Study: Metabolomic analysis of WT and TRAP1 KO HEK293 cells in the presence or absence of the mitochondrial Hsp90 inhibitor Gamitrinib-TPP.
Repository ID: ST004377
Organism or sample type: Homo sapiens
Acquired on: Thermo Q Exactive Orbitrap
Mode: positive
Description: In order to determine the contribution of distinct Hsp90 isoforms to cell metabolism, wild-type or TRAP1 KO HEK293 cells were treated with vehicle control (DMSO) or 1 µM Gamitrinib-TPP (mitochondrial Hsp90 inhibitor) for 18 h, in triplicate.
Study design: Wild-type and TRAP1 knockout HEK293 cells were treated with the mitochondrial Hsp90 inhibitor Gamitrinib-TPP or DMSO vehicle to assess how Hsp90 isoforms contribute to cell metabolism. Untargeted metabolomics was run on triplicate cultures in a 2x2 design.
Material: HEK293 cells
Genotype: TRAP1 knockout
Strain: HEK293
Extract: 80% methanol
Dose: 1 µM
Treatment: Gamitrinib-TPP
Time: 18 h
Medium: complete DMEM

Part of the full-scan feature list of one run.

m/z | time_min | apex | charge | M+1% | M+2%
127.075 | 21.43 | 1.7e5 | - | - | -
179.112 | 21.43 | 1.5e5 | - | - | -
193.082 | 21.43 | 1.4e5 | - | - | -
140.058 | 21.43 | 1.1e5 | - | - | -
169.085 | 21.43 | 1.1e5 | - | - | -
198.087 | 21.43 | 1.0e5 | - | - | -
204.134 | 21.43 | 1.0e5 | - | - | -
220.119 | 21.43 | 1.0e5 | - | - | -
170.081 | 21.43 | 9.8e4 | - | - | -
121.064 | 21.43 | 9.3e4 | - | - | -
235.204 | 21.43 | 9.0e4 | - | - | -
157.086 | 21.43 | 9.0e4 | - | - | -
173.056 | 21.43 | 8.8e4 | - | - | -
138.090 | 21.43 | 8.2e4 | - | - | -
140.107 | 21.43 | 8.1e4 | - | - | -
158.118 | 21.43 | 7.5e4 | - | - | -
151.061 | 21.43 | 7.0e4 | - | - | -
154.134 | 21.43 | 6.7e4 | - | - | -
142.110 | 21.43 | 6.4e4 | - | - | -
243.135 | 21.43 | 6.4e4 | - | - | -
185.190 | 21.43 | 6.0e4 | - | - | -
144.138 | 21.43 | 6.0e4 | - | - | -
138.055 | 21.43 | 5.7e4 | - | - | -
177.077 | 21.43 | 5.4e4 | - | - | -
152.143 | 21.43 | 5.4e4 | - | - | -
185.154 | 21.43 | 5.3e4 | - | - | -
113.035 | 21.43 | 4.9e4 | - | - | -
173.080 | 21.43 | 4.3e4 | - | - | -
176.092 | 21.45 | 2.5e5 | - | - | -
219.097 | 21.45 | 2.5e5 | - | - | -
164.092 | 21.45 | 2.5e5 | - | - | -
189.087 | 21.45 | 2.5e5 | - | - | -
155.081 | 21.45 | 2.5e5 | - | - | -
144.077 | 21.45 | 2.4e5 | - | - | -
220.081 | 21.45 | 2.4e5 | - | - | -
185.092 | 21.45 | 2.4e5 | - | - | -
205.082 | 21.45 | 2.3e5 | - | - | -
190.108 | 21.45 | 2.3e5 | - | - | -
169.097 | 21.45 | 2.2e5 | - | - | -
163.108 | 21.45 | 2.2e5 | - | - | -
186.124 | 21.45 | 2.2e5 | - | - | -
189.123 | 21.45 | 2.1e5 | - | - | -
141.102 | 21.45 | 2.1e5 | - | - | -
191.066 | 21.45 | 2.1e5 | - | - | -
171.076 | 21.45 | 2.0e5 | - | - | -
174.076 | 21.45 | 2.0e5 | - | - | -
217.118 | 21.45 | 1.9e5 | - | - | -
144.102 | 21.45 | 1.9e5 | - | - | -
172.108 | 21.45 | 1.8e5 | - | - | -
188.103 | 21.45 | 1.8e5 | - | - | -
204.087 | 21.45 | 1.8e5 | - | - | -
127.050 | 21.45 | 1.8e5 | - | - | -
184.108 | 21.45 | 1.7e5 | - | - | -
200.103 | 21.45 | 1.7e5 | - | - | -
206.102 | 21.45 | 1.7e5 | - | - | -
160.097 | 21.45 | 1.7e5 | - | - | -
158.081 | 21.45 | 1.6e5 | - | - | -
130.134 | 21.45 | 1.6e5 | - | - | -
156.113 | 21.45 | 1.6e5 | - | - | -
168.113 | 21.45 | 1.6e5 | - | - | -
126.055 | 21.45 | 1.6e5 | - | - | -
229.118 | 21.45 | 1.5e5 | - | - | -
245.113 | 21.45 | 1.5e5 | - | - | -
192.087 | 21.45 | 1.5e5 | - | - | -
219.135 | 21.45 | 1.4e5 | - | - | -
172.097 | 21.45 | 1.4e5 | - | - | -
214.118 | 21.45 | 1.3e5 | - | - | -
128.034 | 21.45 | 1.3e5 | - | - | -
190.071 | 21.45 | 1.2e5 | - | - | -
186.087 | 21.45 | 1.2e5 | - | - | -
142.086 | 21.45 | 1.2e5 | - | - | -
156.102 | 21.45 | 1.2e5 | - | - | -
215.103 | 21.45 | 1.1e5 | - | - | -
142.050 | 21.45 | 1.1e5 | - | - | -
186.076 | 21.45 | 1.1e5 | - | - | -
170.129 | 21.45 | 1.1e5 | - | - | -
140.070 | 21.45 | 1.1e5 | - | - | -
218.113 | 21.45 | 1.0e5 | - | - | -
169.108 | 21.45 | 9.9e4 | - | - | -
156.065 | 21.45 | 9.6e4 | - | - | -
190.082 | 21.45 | 9.5e4 | - | - | -
174.113 | 21.45 | 8.5e4 | - | - | -
123.084 | 21.45 | 8.5e4 | - | - | -
154.086 | 21.45 | 8.5e4 | - | - | -
227.103 | 21.45 | 7.3e4 | - | - | -
167.082 | 21.45 | 6.8e4 | - | - | -
218.103 | 21.45 | 6.8e4 | - | - | -
153.102 | 21.45 | 6.7e4 | - | - | -
137.071 | 21.45 | 6.5e4 | - | - | -
236.113 | 21.45 | 6.3e4 | - | - | -
86.043 | 21.45 | 6.3e4 | - | - | -
209.139 | 21.45 | 6.2e4 | - | - | -
153.066 | 21.45 | 6.1e4 | - | - | -
207.055 | 21.45 | 5.9e4 | - | - | -
197.128 | 21.45 | 5.9e4 | - | - | -
262.129 | 21.45 | 4.9e4 | - | - | -
180.113 | 21.45 | 4.8e4 | - | - | -
153.090 | 21.47 | 2.1e5 | - | - | -
74.096 | 21.47 | 2.0e5 | - | - | -
152.105 | 21.47 | 1.9e5 | - | - | -
129.055 | 21.47 | 8.4e4 | - | - | -
70.065 | 21.47 | 7.9e4 | - | - | -
142.074 | 21.47 | 7.8e4 | - | - | -
221.103 | 21.47 | 7.0e4 | - | - | -
169.159 | 21.47 | 6.7e4 | - | - | -
145.122 | 21.47 | 5.2e4 | - | - | -
392.287 | 21.49 | 7.3e4 | - | - | -
155.107 | 21.49 | 6.8e4 | - | - | -
156.138 | 21.49 | 6.6e4 | - | - | -
112.051 | 21.51 | 2.3e5 | - | - | -
125.094 | 21.51 | 2.0e5 | - | - | -
132.084 | 21.51 | 2.0e5 | - | - | -
134.071 | 21.51 | 2.0e5 | - | - | -
72.089 | 21.51 | 1.6e5 | - | - | -
124.097 | 21.51 | 1.4e5 | - | - | -
164.101 | 21.51 | 1.3e5 | - | - | -
234.196 | 21.51 | 9.5e4 | - | - | -
141.127 | 21.51 | 8.2e4 | - | - | -
192.150 | 21.51 | 7.4e4 | - | - | -
195.135 | 21.54 | 2.4e5 | - | - | -
124.051 | 21.54 | 2.4e5 | - | - | -
197.103 | 21.54 | 2.4e5 | - | - | -
239.114 | 21.54 | 1.7e5 | - | - | -
115.095 | 21.54 | 1.6e5 | - | - | -
111.066 | 21.54 | 1.5e5 | - | - | -
238.130 | 21.54 | 1.3e5 | - | - | -
259.190 | 21.54 | 9.8e4 | - | - | -
137.046 | 21.54 | 8.4e4 | - | - | -
155.143 | 21.54 | 7.0e4 | - | - | -
155.093 | 21.56 | 2.5e5 | - | - | -
136.062 | 21.56 | 2.1e5 | - | - | -
124.087 | 22.08 | 6.1e4 | - | - | -
114.073 | 22.08 | 2.5e4 | - | - | -
84.081 | 22.13 | 3.6e4 | - | - | -
101.096 | 22.13 | 1.8e4 | - | - | -
87.081 | 22.13 | 1.6e4 | - | - | -
84.081 | 22.49 | 2.0e5 | - | - | -
124.087 | 22.54 | 1.1e5 | - | - | -
297.082 | 22.54 | 4.6e4 | - | - | -
73.065 | 22.54 | 1.9e4 | - | - | -
84.081 | 22.68 | 1.8e5 | - | - | -
124.087 | 22.68 | 1.7e5 | 1 | 9 | -
101.096 | 22.68 | 8.5e4 | - | - | -
149.082 | 22.68 | 6.2e4 | - | - | -
297.082 | 22.68 | 5.9e4 | - | - | -
123.079 | 22.68 | 5.4e4 | - | - | -
223.064 | 22.68 | 5.2e4 | - | - | -
71.086 | 22.68 | 2.7e4 | - | - | -
129.127 | 22.68 | 2.5e4 | - | - | -
161.082 | 22.70 | 2.3e4 | - | - | -
